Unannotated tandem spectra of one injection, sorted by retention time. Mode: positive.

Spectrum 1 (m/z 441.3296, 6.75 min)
MZ=435.2858, relInt=55 | MZ=432.8211, relInt=40 | MZ=341.2081, relInt=44 | MZ=276.1562, relInt=49 | MZ=265.1589, relInt=38 | MZ=251.9259, relInt=49 | MZ=221.1382, relInt=57 | MZ=208.1394, relInt=40 | MZ=133.0864, relInt=74 | MZ=89.0608, relInt=100

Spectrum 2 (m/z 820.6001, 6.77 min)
MZ=820.5941, relInt=100 | MZ=760.0963, relInt=28 | MZ=414.8235, relInt=21 | MZ=213.2555, relInt=24 | MZ=193.1695, relInt=22 | MZ=177.1085, relInt=23 | MZ=166.9309, relInt=24 | MZ=133.0827, relInt=27 | MZ=111.1189, relInt=27 | MZ=89.0616, relInt=24

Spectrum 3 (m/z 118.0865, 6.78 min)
MZ=118.0859, relInt=100 | MZ=97.9919, relInt=15

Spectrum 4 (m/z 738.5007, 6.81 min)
MZ=738.5049, relInt=89 | MZ=735.9460, relInt=67 | MZ=735.5685, relInt=56 | MZ=721.4517, relInt=53 | MZ=664.4854, relInt=67 | MZ=411.2159, relInt=65 | MZ=407.1303, relInt=53 | MZ=381.1918, relInt=63 | MZ=339.7040, relInt=66 | MZ=133.0831, relInt=100

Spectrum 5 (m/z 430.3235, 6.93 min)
MZ=430.3234, relInt=100 | MZ=395.2804, relInt=20 | MZ=337.2315, relInt=21 | MZ=317.1898, relInt=39 | MZ=311.2957, relInt=52 | MZ=297.2357, relInt=23 | MZ=234.8859, relInt=21 | MZ=226.9576, relInt=20 | MZ=158.1523, relInt=29 | MZ=137.1337, relInt=28

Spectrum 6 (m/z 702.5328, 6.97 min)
MZ=702.5238, relInt=100 | MZ=685.5052, relInt=48 | MZ=588.8471, relInt=46 | MZ=586.6976, relInt=53 | MZ=567.1451, relInt=44 | MZ=408.8969, relInt=39 | MZ=311.3012, relInt=40 | MZ=305.1865, relInt=40 | MZ=224.0159, relInt=47 | MZ=221.1420, relInt=42

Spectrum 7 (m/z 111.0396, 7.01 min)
MZ=108.0221, relInt=52 | MZ=107.0166, relInt=64 | MZ=100.0309, relInt=62 | MZ=99.0125, relInt=100 | MZ=96.0105, relInt=63 | MZ=91.0260, relInt=54 | MZ=88.0838, relInt=10 | MZ=88.0233, relInt=67 | MZ=87.0032, relInt=46

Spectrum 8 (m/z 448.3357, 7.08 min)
MZ=442.2956, relInt=100 | MZ=439.8223, relInt=55 | MZ=348.7238, relInt=66 | MZ=341.2149, relInt=49 | MZ=340.7120, relInt=42 | MZ=340.2086, relInt=75 | MZ=315.2897, relInt=55 | MZ=221.1411, relInt=47 | MZ=177.1087, relInt=64 | MZ=89.0631, relInt=88

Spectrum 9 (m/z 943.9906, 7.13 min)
MZ=943.9928, relInt=100 | MZ=907.5476, relInt=54 | MZ=876.4317, relInt=46 | MZ=825.4867, relInt=45 | MZ=623.2027, relInt=50 | MZ=595.0180, relInt=48 | MZ=593.8839, relInt=46 | MZ=475.0760, relInt=62 | MZ=307.1968, relInt=50 | MZ=263.1837, relInt=43

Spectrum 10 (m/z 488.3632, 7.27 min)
MZ=488.3601, relInt=100 | MZ=461.2264, relInt=13 | MZ=424.1633, relInt=8 | MZ=400.7850, relInt=9 | MZ=363.0311, relInt=8 | MZ=344.2216, relInt=9 | MZ=324.6610, relInt=8 | MZ=284.9195, relInt=8 | MZ=266.1430, relInt=8 | MZ=93.0725, relInt=13

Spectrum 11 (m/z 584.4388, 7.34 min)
MZ=584.4354, relInt=100 | MZ=581.8687, relInt=26 | MZ=567.4249, relInt=27 | MZ=504.3146, relInt=26 | MZ=497.0729, relInt=33 | MZ=365.2546, relInt=26 | MZ=334.3394, relInt=34 | MZ=228.0869, relInt=25 | MZ=199.1275, relInt=38 | MZ=131.0659, relInt=32

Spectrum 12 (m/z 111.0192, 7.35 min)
MZ=111.0205, relInt=46 | MZ=108.5149, relInt=100 | MZ=98.5092, relInt=62 | MZ=90.5231, relInt=69

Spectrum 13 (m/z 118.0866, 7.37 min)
MZ=118.0876, relInt=100 | MZ=117.3393, relInt=14

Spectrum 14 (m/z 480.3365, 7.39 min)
MZ=471.8166, relInt=100 | MZ=471.3174, relInt=94 | MZ=413.0357, relInt=65 | MZ=371.7455, relInt=68 | MZ=371.2397, relInt=64 | MZ=370.7404, relInt=77 | MZ=221.1391, relInt=67 | MZ=188.0999, relInt=67 | MZ=161.0706, relInt=65 | MZ=155.0996, relInt=68

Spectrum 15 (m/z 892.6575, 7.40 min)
MZ=892.6598, relInt=100 | MZ=875.6284, relInt=17 | MZ=471.2928, relInt=14 | MZ=329.2957, relInt=17 | MZ=221.1381, relInt=17 | MZ=177.1144, relInt=22 | MZ=175.1801, relInt=15 | MZ=133.0878, relInt=25 | MZ=116.8876, relInt=14 | MZ=111.1210, relInt=14

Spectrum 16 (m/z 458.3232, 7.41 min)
MZ=449.3114, relInt=95 | MZ=351.2010, relInt=80 | MZ=339.2167, relInt=58 | MZ=337.3630, relInt=59 | MZ=221.1403, relInt=63 | MZ=210.1144, relInt=59 | MZ=188.1027, relInt=100 | MZ=133.1060, relInt=65 | MZ=124.0878, relInt=59 | MZ=89.0615, relInt=59

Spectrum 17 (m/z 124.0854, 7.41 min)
MZ=124.0866, relInt=100 | MZ=100.5788, relInt=30

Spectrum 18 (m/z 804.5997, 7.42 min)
MZ=804.6006, relInt=100 | MZ=738.0234, relInt=27 | MZ=641.4288, relInt=23 | MZ=266.1918, relInt=29 | MZ=262.8391, relInt=32 | MZ=178.1110, relInt=25 | MZ=177.1127, relInt=42 | MZ=133.0822, relInt=36 | MZ=111.1147, relInt=23 | MZ=89.0598, relInt=29

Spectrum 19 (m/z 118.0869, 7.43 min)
MZ=118.0854, relInt=100 | MZ=99.0455, relInt=26

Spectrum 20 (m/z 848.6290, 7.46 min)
MZ=846.5469, relInt=29 | MZ=807.9974, relInt=100 | MZ=804.2974, relInt=32 | MZ=636.0023, relInt=33 | MZ=527.3389, relInt=35 | MZ=445.0491, relInt=27 | MZ=366.7868, relInt=27 | MZ=278.0921, relInt=34 | MZ=264.9379, relInt=29 | MZ=233.1249, relInt=28

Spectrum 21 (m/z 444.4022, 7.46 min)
MZ=444.4047, relInt=100 | MZ=431.2800, relInt=26 | MZ=343.1859, relInt=30 | MZ=312.2951, relInt=21 | MZ=311.2977, relInt=99 | MZ=257.2386, relInt=24 | MZ=211.1384, relInt=25 | MZ=185.1370, relInt=19 | MZ=117.0948, relInt=32 | MZ=85.1074, relInt=28

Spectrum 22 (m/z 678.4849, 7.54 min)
MZ=678.4800, relInt=100 | MZ=356.7822, relInt=28 | MZ=339.2642, relInt=24 | MZ=323.2657, relInt=23 | MZ=295.6936, relInt=30 | MZ=289.0721, relInt=24 | MZ=287.8633, relInt=23 | MZ=251.1565, relInt=26 | MZ=177.1563, relInt=33 | MZ=172.1073, relInt=25

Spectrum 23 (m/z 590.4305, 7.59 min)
MZ=590.4329, relInt=100 | MZ=585.9014, relInt=35 | MZ=537.4164, relInt=23 | MZ=411.3577, relInt=26 | MZ=389.9588, relInt=20 | MZ=350.8555, relInt=23 | MZ=261.1529, relInt=19 | MZ=174.1239, relInt=23 | MZ=163.1106, relInt=21 | MZ=133.0877, relInt=21

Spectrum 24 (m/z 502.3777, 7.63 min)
MZ=502.3784, relInt=100 | MZ=487.3517, relInt=21 | MZ=486.4305, relInt=18 | MZ=481.9905, relInt=21 | MZ=456.8521, relInt=17 | MZ=409.2585, relInt=21 | MZ=369.3039, relInt=18 | MZ=357.2590, relInt=20 | MZ=333.2093, relInt=18 | MZ=323.2548, relInt=31

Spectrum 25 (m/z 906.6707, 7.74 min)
MZ=906.6660, relInt=100 | MZ=891.7061, relInt=27 | MZ=884.0765, relInt=24 | MZ=793.9579, relInt=23 | MZ=563.0244, relInt=27 | MZ=527.0974, relInt=25 | MZ=371.2321, relInt=24 | MZ=265.1614, relInt=24 | MZ=153.1647, relInt=24 | MZ=133.0875, relInt=28

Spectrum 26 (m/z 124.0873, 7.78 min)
MZ=124.0869, relInt=100 | MZ=81.1957, relInt=36

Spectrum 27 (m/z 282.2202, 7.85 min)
MZ=282.2214, relInt=100 | MZ=267.1494, relInt=8 | MZ=211.1443, relInt=21 | MZ=139.0117, relInt=6 | MZ=132.9867, relInt=12 | MZ=105.0372, relInt=17

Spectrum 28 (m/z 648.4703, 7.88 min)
MZ=648.4701, relInt=100 | MZ=605.4409, relInt=11 | MZ=532.3581, relInt=12 | MZ=509.3355, relInt=10 | MZ=395.2307, relInt=15 | MZ=387.1725, relInt=11 | MZ=385.1489, relInt=14 | MZ=293.2137, relInt=10 | MZ=187.1169, relInt=14 | MZ=104.0716, relInt=12

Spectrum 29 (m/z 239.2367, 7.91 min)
MZ=221.1272, relInt=42 | MZ=151.0854, relInt=34 | MZ=133.9766, relInt=30 | MZ=123.1175, relInt=46 | MZ=97.1043, relInt=67 | MZ=85.1001, relInt=100 | MZ=81.0704, relInt=52

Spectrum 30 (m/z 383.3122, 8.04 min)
MZ=383.3171, relInt=100 | MZ=338.3751, relInt=35 | MZ=324.3568, relInt=46 | MZ=324.1456, relInt=29 | MZ=192.9982, relInt=39 | MZ=161.9776, relInt=28 | MZ=159.9649, relInt=45 | MZ=140.9002, relInt=43 | MZ=115.0721, relInt=37 | MZ=101.0579, relInt=36

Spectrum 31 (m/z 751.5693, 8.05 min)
MZ=751.5673, relInt=50 | MZ=370.0915, relInt=34 | MZ=357.2780, relInt=35 | MZ=330.2370, relInt=48 | MZ=233.1736, relInt=60 | MZ=174.1633, relInt=33 | MZ=173.1913, relInt=44 | MZ=173.1536, relInt=91 | MZ=117.0943, relInt=43 | MZ=115.1101, relInt=100

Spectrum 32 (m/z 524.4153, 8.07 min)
MZ=524.4158, relInt=100 | MZ=522.3505, relInt=47 | MZ=522.1611, relInt=40 | MZ=521.3528, relInt=41 | MZ=479.3928, relInt=50 | MZ=381.3387, relInt=42 | MZ=359.3098, relInt=38 | MZ=340.2827, relInt=38 | MZ=221.1359, relInt=66 | MZ=193.1278, relInt=53

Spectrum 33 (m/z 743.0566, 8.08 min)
MZ=356.7745, relInt=54 | MZ=328.2708, relInt=55 | MZ=301.2159, relInt=52 | MZ=269.7143, relInt=81 | MZ=261.2009, relInt=53 | MZ=243.1745, relInt=66 | MZ=173.1549, relInt=100 | MZ=118.0963, relInt=52 | MZ=117.0883, relInt=69 | MZ=115.1111, relInt=57

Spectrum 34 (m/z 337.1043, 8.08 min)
MZ=337.1035, relInt=100 | MZ=319.2996, relInt=16 | MZ=291.8297, relInt=29 | MZ=278.0953, relInt=22 | MZ=252.8763, relInt=29 | MZ=222.9607, relInt=26 | MZ=218.8655, relInt=25 | MZ=184.8882, relInt=18 | MZ=178.9042, relInt=34 | MZ=175.1299, relInt=35

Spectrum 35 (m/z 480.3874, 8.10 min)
MZ=463.4011, relInt=100 | MZ=436.8005, relInt=55 | MZ=435.3733, relInt=99 | MZ=285.2886, relInt=65 | MZ=283.1738, relInt=56 | MZ=183.1138, relInt=61 | MZ=178.1179, relInt=56 | MZ=177.1138, relInt=54 | MZ=134.0844, relInt=57 | MZ=133.0885, relInt=72

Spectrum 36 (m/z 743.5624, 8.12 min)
MZ=521.3942, relInt=31 | MZ=269.7329, relInt=35 | MZ=250.1967, relInt=38 | MZ=243.1651, relInt=27 | MZ=233.1715, relInt=52 | MZ=191.1633, relInt=32 | MZ=175.1359, relInt=31 | MZ=174.1528, relInt=29 | MZ=173.1552, relInt=100 | MZ=117.0969, relInt=39

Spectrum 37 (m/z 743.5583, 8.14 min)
MZ=307.2505, relInt=41 | MZ=301.7168, relInt=42 | MZ=241.2227, relInt=50 | MZ=241.1996, relInt=41 | MZ=233.2072, relInt=44 | MZ=225.2585, relInt=45 | MZ=133.0857, relInt=44 | MZ=117.0914, relInt=100 | MZ=116.1131, relInt=45 | MZ=89.0605, relInt=43

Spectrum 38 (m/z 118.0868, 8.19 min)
MZ=118.0867, relInt=100 | MZ=90.1821, relInt=14

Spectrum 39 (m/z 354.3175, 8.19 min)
MZ=354.3174, relInt=38 | MZ=350.3195, relInt=25 | MZ=331.3024, relInt=100 | MZ=236.9378, relInt=22 | MZ=226.9503, relInt=30 | MZ=226.9084, relInt=23 | MZ=184.8938, relInt=29 | MZ=159.0035, relInt=31 | MZ=125.1263, relInt=25 | MZ=121.0703, relInt=33

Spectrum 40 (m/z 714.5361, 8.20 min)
MZ=714.5381, relInt=100 | MZ=712.4343, relInt=20 | MZ=435.3190, relInt=18 | MZ=226.9473, relInt=19 | MZ=177.1219, relInt=19 | MZ=164.9284, relInt=18 | MZ=133.0877, relInt=21 | MZ=127.1513, relInt=41 | MZ=117.0919, relInt=27 | MZ=117.0526, relInt=21

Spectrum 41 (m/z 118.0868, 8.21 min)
MZ=118.0871, relInt=100 | MZ=91.0545, relInt=11

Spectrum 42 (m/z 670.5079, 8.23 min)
MZ=670.5135, relInt=100 | MZ=667.4551, relInt=27 | MZ=526.4218, relInt=30 | MZ=506.2758, relInt=28 | MZ=481.3641, relInt=27 | MZ=398.1112, relInt=29 | MZ=273.7005, relInt=31 | MZ=230.2413, relInt=36 | MZ=184.8883, relInt=35 | MZ=177.1139, relInt=32

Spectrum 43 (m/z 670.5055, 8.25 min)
MZ=670.5128, relInt=100 | MZ=659.9724, relInt=13 | MZ=366.7639, relInt=13 | MZ=313.2682, relInt=16 | MZ=303.1095, relInt=15 | MZ=284.2688, relInt=14 | MZ=255.0813, relInt=14 | MZ=226.9521, relInt=17 | MZ=198.8608, relInt=13 | MZ=177.1119, relInt=20

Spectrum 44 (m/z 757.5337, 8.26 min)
MZ=755.5587, relInt=30 | MZ=755.0656, relInt=58 | MZ=754.5521, relInt=100 | MZ=754.0522, relInt=66 | MZ=301.7163, relInt=30 | MZ=273.2007, relInt=29 | MZ=249.1504, relInt=32 | MZ=214.1503, relInt=29 | MZ=115.1135, relInt=30 | MZ=81.0310, relInt=37

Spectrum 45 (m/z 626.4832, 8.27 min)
MZ=626.4899, relInt=100 | MZ=623.3616, relInt=11 | MZ=541.9095, relInt=11 | MZ=484.8972, relInt=10 | MZ=343.3197, relInt=10 | MZ=309.2525, relInt=11 | MZ=243.9532, relInt=11 | MZ=220.7518, relInt=13 | MZ=200.1216, relInt=12 | MZ=162.9454, relInt=12

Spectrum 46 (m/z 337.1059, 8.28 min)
MZ=337.1084, relInt=100 | MZ=143.0865, relInt=46 | MZ=135.0025, relInt=30 | MZ=127.1497, relInt=30 | MZ=85.1000, relInt=31

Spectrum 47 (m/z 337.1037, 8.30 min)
MZ=337.1033, relInt=100 | MZ=317.2852, relInt=39 | MZ=272.9873, relInt=34 | MZ=247.9000, relInt=42 | MZ=223.9979, relInt=48 | MZ=172.1490, relInt=29 | MZ=169.1909, relInt=53 | MZ=160.0378, relInt=39 | MZ=140.0660, relInt=35 | MZ=125.0617, relInt=53

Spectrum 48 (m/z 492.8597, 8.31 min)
MZ=477.4146, relInt=58 | MZ=383.7300, relInt=55 | MZ=378.8313, relInt=54 | MZ=307.9255, relInt=60 | MZ=289.9176, relInt=69 | MZ=231.1915, relInt=100 | MZ=215.1202, relInt=55 | MZ=214.1533, relInt=79 | MZ=173.1554, relInt=69 | MZ=115.1109, relInt=65

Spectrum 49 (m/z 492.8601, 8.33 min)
MZ=492.8663, relInt=62 | MZ=477.4364, relInt=53 | MZ=315.1783, relInt=71 | MZ=189.1511, relInt=51 | MZ=175.1590, relInt=65 | MZ=174.1616, relInt=66 | MZ=173.1528, relInt=100 | MZ=118.0899, relInt=58 | MZ=117.0906, relInt=79 | MZ=115.1127, relInt=97

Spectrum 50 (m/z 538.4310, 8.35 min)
MZ=538.4301, relInt=100 | MZ=493.4079, relInt=25 | MZ=435.4640, relInt=26 | MZ=276.1595, relInt=27 | MZ=175.1510, relInt=27 | MZ=167.0926, relInt=27 | MZ=134.0894, relInt=25 | MZ=133.0884, relInt=57 | MZ=128.1485, relInt=26 | MZ=101.0978, relInt=25

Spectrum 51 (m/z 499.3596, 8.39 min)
MZ=499.3594, relInt=100 | MZ=497.8398, relInt=24 | MZ=452.3725, relInt=25 | MZ=353.3250, relInt=33 | MZ=325.9845, relInt=24 | MZ=232.1307, relInt=25 | MZ=231.2018, relInt=24 | MZ=216.9320, relInt=30 | MZ=177.1137, relInt=27 | MZ=99.0100, relInt=26

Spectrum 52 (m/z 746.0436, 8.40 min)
MZ=243.1765, relInt=35 | MZ=241.1997, relInt=54 | MZ=213.0117, relInt=34 | MZ=191.1633, relInt=34 | MZ=188.1082, relInt=34 | MZ=173.1520, relInt=100 | MZ=133.0854, relInt=81 | MZ=117.0925, relInt=61 | MZ=101.0959, relInt=35 | MZ=81.0320, relInt=40

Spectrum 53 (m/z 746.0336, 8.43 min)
MZ=301.2300, relInt=29 | MZ=273.6942, relInt=31 | MZ=270.2224, relInt=30 | MZ=269.7300, relInt=34 | MZ=249.2041, relInt=44 | MZ=231.1905, relInt=45 | MZ=184.0731, relInt=32 | MZ=173.1575, relInt=100 | MZ=117.0896, relInt=77 | MZ=115.1109, relInt=64

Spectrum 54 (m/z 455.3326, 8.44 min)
MZ=455.3360, relInt=100 | MZ=443.2268, relInt=27 | MZ=438.8516, relInt=22 | MZ=319.8720, relInt=23 | MZ=314.0500, relInt=23 | MZ=252.8796, relInt=28 | MZ=242.8461, relInt=27 | MZ=161.1034, relInt=23 | MZ=125.0351, relInt=23 | MZ=120.9893, relInt=38

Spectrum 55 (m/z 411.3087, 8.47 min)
MZ=411.3077, relInt=100 | MZ=394.4155, relInt=29 | MZ=392.2195, relInt=22 | MZ=371.0294, relInt=18 | MZ=365.3040, relInt=17 | MZ=342.0567, relInt=16 | MZ=297.1759, relInt=23 | MZ=233.1586, relInt=20 | MZ=204.0954, relInt=22 | MZ=194.9919, relInt=24

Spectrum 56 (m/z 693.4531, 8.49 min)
MZ=693.4545, relInt=100 | MZ=691.4907, relInt=18 | MZ=691.4441, relInt=22 | MZ=664.4339, relInt=13 | MZ=623.4367, relInt=12 | MZ=531.9189, relInt=12 | MZ=505.3529, relInt=19 | MZ=483.3672, relInt=19 | MZ=437.2333, relInt=18 | MZ=206.8937, relInt=13

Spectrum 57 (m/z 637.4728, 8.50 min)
MZ=637.4657, relInt=100 | MZ=635.4958, relInt=60 | MZ=631.9401, relInt=36 | MZ=631.4234, relInt=43 | MZ=629.4540, relInt=42 | MZ=177.1105, relInt=53 | MZ=175.0940, relInt=39 | MZ=133.0862, relInt=41 | MZ=117.0876, relInt=41 | MZ=89.0586, relInt=42

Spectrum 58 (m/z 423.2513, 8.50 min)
MZ=402.2213, relInt=46 | MZ=400.2344, relInt=50 | MZ=395.2315, relInt=100 | MZ=379.2070, relInt=54 | MZ=378.2228, relInt=66 | MZ=274.8266, relInt=45 | MZ=243.0724, relInt=45 | MZ=201.1636, relInt=52 | MZ=173.0161, relInt=80 | MZ=134.9864, relInt=66

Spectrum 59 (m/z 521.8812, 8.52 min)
MZ=513.8829, relInt=100 | MZ=381.3243, relInt=91 | MZ=358.8127, relInt=82 | MZ=299.2389, relInt=77 | MZ=243.1782, relInt=93 | MZ=231.1979, relInt=79 | MZ=185.1317, relInt=71 | MZ=131.0726, relInt=88 | MZ=118.0946, relInt=68 | MZ=115.1119, relInt=99

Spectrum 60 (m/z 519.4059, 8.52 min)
MZ=329.2478, relInt=53 | MZ=298.7920, relInt=67 | MZ=292.2307, relInt=46 | MZ=215.1670, relInt=47 | MZ=203.1619, relInt=47 | MZ=173.1887, relInt=58 | MZ=173.1541, relInt=100 | MZ=173.1180, relInt=44 | MZ=115.1263, relInt=53 | MZ=115.1120, relInt=85

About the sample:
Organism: Homo sapiens
Instrument: maXis
Material: skin swab, Armpit
Clinical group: healthy
Treatment: no beauty products
Method: C18 positive ESI, maXis Q-TOF
Time: week 1.5
Data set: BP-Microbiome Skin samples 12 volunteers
